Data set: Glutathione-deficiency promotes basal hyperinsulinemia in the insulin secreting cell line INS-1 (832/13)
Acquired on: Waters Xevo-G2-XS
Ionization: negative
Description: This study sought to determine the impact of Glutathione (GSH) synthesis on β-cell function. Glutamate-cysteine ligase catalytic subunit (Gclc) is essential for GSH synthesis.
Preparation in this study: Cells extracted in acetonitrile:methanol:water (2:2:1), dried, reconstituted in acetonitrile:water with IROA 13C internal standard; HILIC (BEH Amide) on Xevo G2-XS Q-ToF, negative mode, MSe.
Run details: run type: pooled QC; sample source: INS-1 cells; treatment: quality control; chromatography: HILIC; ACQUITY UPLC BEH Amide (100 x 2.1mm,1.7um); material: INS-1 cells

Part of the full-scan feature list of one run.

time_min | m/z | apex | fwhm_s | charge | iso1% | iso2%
8.05 | 975.302 | 2.0e4 | 2 | 1 | 37 | 18
8.05 | 706.289 | 1.4e4 | 2 | 2 | 79 | -
8.06 | 479.961 | 2.1e4 | 4 | - | - | -
8.06 | 478.976 | 7.0e3 | 4 | - | - | -
8.06 | 248.970 | 7.2e3 | 3 | - | - | -
8.07 | 176.934 | 2.3e4 | 4 | - | - | -
8.07 | 338.989 | 1.2e4 | 5 | - | - | -
8.07 | 314.907 | 7.8e3 | 3 | - | - | -
8.08 | 445.085 | 1.0e4 | 4 | - | - | -
8.08 | 616.110 | 6.1e3 | 2 | 2 | 38 | -
8.08 | 446.071 | 5.4e3 | 3 | - | - | -
8.10 | 248.973 | 6.7e3 | 9 | - | - | -
8.10 | 398.823 | 2.6e4 | 1 | - | - | -
8.10 | 318.857 | 1.2e4 | 3 | - | - | -
8.10 | 236.904 | 7.4e3 | 10 | - | - | -
8.12 | 984.306 | 1.1e4 | 2 | 1 | 47 | -
8.13 | 280.105 | 6.8e3 | 10 | - | - | -
8.15 | 1137.356 | 3.2e4 | 2 | 1 | 41 | 18
8.16 | 556.164 | 8.2e3 | 2 | 2 | 44 | -
8.16 | 280.101 | 6.4e3 | 3 | 1 | 14 | -
8.16 | 1113.343 | 5.8e3 | 2 | 1 | 49 | -
8.17 | 159.113 | 8.7e3 | 3 | - | - | -
8.18 | 609.205 | 1.3e4 | 1 | - | - | -
8.18 | 552.005 | 5.7e3 | 4 | - | - | -
8.19 | 690.233 | 6.8e3 | 2 | 2 | 54 | -
8.20 | 1198.345 | 3.5e4 | 2 | - | - | -
8.20 | 1048.426 | 1.9e4 | 2 | - | - | -
8.20 | 1198.768 | 1.0e4 | 3 | - | - | -
8.20 | 1048.676 | 9.1e3 | 3 | - | - | -
8.20 | 1199.699 | 9.0e3 | 3 | - | - | -
8.20 | 1199.916 | 8.5e3 | 3 | - | - | -
8.20 | 478.789 | 7.4e3 | 2 | - | - | -
8.20 | 882.672 | 6.5e3 | 3 | - | - | -
8.20 | 1118.781 | 6.0e3 | 3 | - | - | -
8.20 | 1120.845 | 5.7e3 | 3 | - | - | -
8.20 | 1198.558 | 2.1e4 | 2 | - | - | -
8.20 | 1118.519 | 2.1e4 | 2 | - | - | -
8.20 | 217.001 | 8.5e3 | 2 | - | - | -
8.20 | 1119.580 | 5.6e3 | 3 | - | - | -
8.20 | 1196.915 | 5.5e3 | 3 | - | - | -
8.20 | 1197.053 | 5.4e3 | 2 | - | - | -
8.24 | 255.235 | 6.3e3 | 4 | - | - | -
8.25 | 477.188 | 6.0e3 | 36 | 1 | 29 | -
8.26 | 312.891 | 9.7e3 | 21 | - | - | -
8.31 | 372.858 | 7.0e3 | 20 | - | - | -
8.31 | 234.914 | 5.0e4 | 23 | - | - | -
8.32 | 174.949 | 3.3e4 | 89 | - | - | -
8.32 | 232.925 | 2.0e4 | 13 | - | - | -
8.33 | 280.101 | 5.9e3 | 4 | - | - | -
8.33 | 294.879 | 1.6e4 | 7 | - | - | -
8.36 | 252.924 | 6.1e3 | 9 | - | - | -
8.41 | 132.866 | 1.0e4 | 3 | - | - | -
8.42 | 134.865 | 1.0e4 | 3 | - | - | -
8.43 | 343.994 | 1.1e4 | 17 | - | - | -
8.45 | 256.958 | 5.8e3 | 3 | - | - | -
8.47 | 294.883 | 1.2e4 | 8 | - | - | -
8.48 | 237.090 | 4.8e4 | 79 | - | - | -
8.53 | 255.232 | 7.4e3 | 27 | - | - | -
8.56 | 280.105 | 7.7e3 | 17 | - | - | -
8.57 | 294.879 | 8.2e3 | 5 | - | - | -
8.63 | 280.101 | 7.9e3 | 3 | - | - | -
8.63 | 232.925 | 3.0e4 | 17 | - | - | -
8.65 | 232.922 | 3.2e4 | 2 | - | - | -
8.73 | 449.158 | 6.2e3 | 63 | - | - | -
8.73 | 469.203 | 5.8e3 | 52 | - | - | -
8.74 | 280.105 | 9.2e3 | 9 | - | - | -
8.74 | 294.883 | 7.0e3 | 7 | - | - | -
8.77 | 233.926 | 6.2e3 | 2 | - | - | -
8.79 | 280.101 | 7.6e3 | 2 | - | - | -
8.80 | 683.266 | 6.6e3 | 5 | 1 | 36 | 16
8.82 | 280.105 | 7.4e3 | 16 | - | - | -
8.91 | 274.883 | 7.6e3 | 8 | - | - | -
8.91 | 286.914 | 7.5e3 | 11 | - | - | -
8.97 | 286.910 | 7.5e3 | 3 | - | - | -
9.01 | 280.101 | 6.6e3 | 4 | - | - | -
9.07 | 221.031 | 5.6e3 | 4 | - | - | -
9.13 | 274.883 | 9.5e3 | 3 | - | - | -
9.15 | 265.146 | 5.7e3 | 44 | - | - | -
9.16 | 280.101 | 6.5e3 | 3 | - | - | -
9.23 | 274.883 | 1.2e4 | 2 | - | - | -
9.23 | 265.149 | 6.1e3 | 3 | - | - | -
9.24 | 286.910 | 8.5e3 | 3 | - | - | -
9.27 | 280.105 | 6.1e3 | 6 | - | - | -
9.28 | 274.883 | 1.3e4 | 3 | - | - | -
9.31 | 221.031 | 6.0e3 | 17 | - | - | -
9.36 | 194.905 | 1.8e4 | 66 | - | - | -
9.36 | 177.902 | 6.0e3 | 69 | - | - | -
9.39 | 286.914 | 9.0e3 | 3 | - | - | -
9.39 | 248.973 | 8.1e3 | 68 | - | - | -
9.40 | 265.146 | 5.6e3 | 12 | - | - | -
9.40 | 221.028 | 5.5e3 | 4 | - | - | -
9.41 | 155.946 | 7.3e3 | 64 | - | - | -
9.42 | 173.956 | 2.2e4 | 59 | - | - | -
9.42 | 173.090 | 5.5e3 | 35 | - | - | -
9.44 | 234.917 | 2.5e4 | 26 | - | - | -
9.44 | 258.922 | 6.0e3 | 10 | - | - | -
9.47 | 221.031 | 6.0e3 | 6 | - | - | -
9.48 | 280.105 | 5.6e3 | 4 | - | - | -
9.51 | 221.028 | 5.5e3 | 2 | - | - | -
9.53 | 256.962 | 2.0e4 | 20 | - | - | -
